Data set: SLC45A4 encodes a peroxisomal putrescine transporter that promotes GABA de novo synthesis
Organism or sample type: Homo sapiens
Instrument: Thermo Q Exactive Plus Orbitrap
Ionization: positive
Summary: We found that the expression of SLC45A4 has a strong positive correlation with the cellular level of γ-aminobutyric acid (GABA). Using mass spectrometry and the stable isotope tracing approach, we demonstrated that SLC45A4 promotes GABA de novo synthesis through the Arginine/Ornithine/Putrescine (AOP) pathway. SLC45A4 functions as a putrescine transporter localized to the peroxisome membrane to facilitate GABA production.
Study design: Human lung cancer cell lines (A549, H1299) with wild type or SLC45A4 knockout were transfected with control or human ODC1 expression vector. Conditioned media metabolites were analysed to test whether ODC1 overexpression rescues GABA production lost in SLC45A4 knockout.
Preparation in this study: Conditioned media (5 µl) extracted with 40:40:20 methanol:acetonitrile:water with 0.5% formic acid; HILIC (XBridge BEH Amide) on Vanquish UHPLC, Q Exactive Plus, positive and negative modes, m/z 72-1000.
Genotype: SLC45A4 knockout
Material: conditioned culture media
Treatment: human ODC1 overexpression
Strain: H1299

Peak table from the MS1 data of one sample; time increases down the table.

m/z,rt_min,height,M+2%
198.186,4.57,6.4e4,-
324.275,4.57,5.5e4,-
312.165,4.57,5.4e4,-
267.180,4.57,4.8e4,-
586.907,4.58,1.6e5,-
509.847,4.58,6.0e4,-
605.867,4.58,1.7e5,-
584.917,4.58,1.6e5,-
611.945,4.58,1.5e5,-
574.941,4.58,1.3e5,-
573.912,4.58,9.8e4,-
570.918,4.58,8.2e4,-
644.951,4.58,8.2e4,-
415.278,4.58,6.0e4,-
596.915,4.58,6.0e4,-
616.918,4.58,5.7e4,-
193.108,4.58,5.3e4,-
550.914,4.59,2.8e5,-
612.942,4.59,1.9e5,-
567.941,4.59,1.6e5,-
533.885,4.59,1.5e5,-
610.931,4.59,1.4e5,-
521.868,4.59,1.0e5,-
586.964,4.59,8.8e4,-
643.929,4.59,8.7e4,-
567.887,4.59,7.6e4,-
627.922,4.59,7.1e4,-
581.900,4.59,6.5e4,-
527.877,4.59,6.5e4,-
289.101,4.59,6.4e4,-
577.872,4.59,5.2e4,-
560.897,4.59,4.7e4,-
619.882,4.59,1.3e5,-
601.946,4.59,9.9e4,-
593.905,4.59,9.4e4,-
657.945,4.59,8.6e4,-
495.869,4.59,7.7e4,-
589.942,4.59,7.5e4,-
496.305,4.59,6.3e4,-
529.886,4.59,6.2e4,-
393.265,4.59,5.1e4,-
562.846,4.59,4.8e4,-
358.091,4.59,4.5e4,-
478.860,4.60,1.4e5,-
555.891,4.60,1.3e5,-
512.895,4.60,1.0e5,-
568.922,4.60,5.8e4,-
262.113,4.60,4.7e4,-
556.886,4.61,6.1e4,-
598.945,4.62,7.6e4,-
107.071,4.62,4.9e4,-
828.677,4.62,4.7e4,-
218.139,4.63,4.7e4,-
366.140,4.64,7.1e4,-
616.942,4.64,4.8e4,-
160.097,4.65,5.8e4,-
430.265,4.65,4.6e4,-
115.076,4.66,5.3e4,-
628.885,4.66,4.5e4,-
200.034,4.71,4.7e4,-
242.100,4.72,8.7e4,-
104.053,4.73,1.3e5,-
220.118,4.74,1.8e5,-
562.895,4.74,4.9e4,-
226.129,4.74,1.9e5,-
148.043,4.74,8.0e4,-
400.254,4.74,5.0e4,-
504.338,4.74,4.6e4,-
209.102,4.75,3.1e5,-
668.823,4.75,6.1e4,-
616.942,4.75,4.7e4,-
598.913,4.75,1.7e5,-
595.914,4.75,9.3e4,-
613.943,4.75,6.8e4,-
584.896,4.75,5.6e4,-
601.923,4.75,5.0e4,-
685.849,4.75,4.6e4,-
591.938,4.76,2.2e5,48
589.963,4.76,5.2e4,-
550.915,4.76,1.8e5,-
610.931,4.76,6.6e4,-
574.912,4.77,1.8e5,-
166.054,4.77,7.8e4,-
102.038,4.77,1.1e5,-
375.099,4.78,2.5e5,-
307.111,4.78,8.8e4,-
309.127,4.78,5.5e4,-
144.102,4.81,2.5e5,-
227.992,4.82,1.6e5,-
133.983,4.82,1.6e5,-
229.987,4.82,6.1e4,-
401.207,4.83,1.6e5,-
420.279,4.83,1.4e5,-
482.406,4.84,5.3e4,-
570.917,4.84,5.2e4,-
611.944,4.86,9.4e4,-
592.940,4.86,8.6e4,-
591.938,4.87,2.9e5,-
574.912,4.88,2.2e5,-
596.938,4.88,4.5e4,-
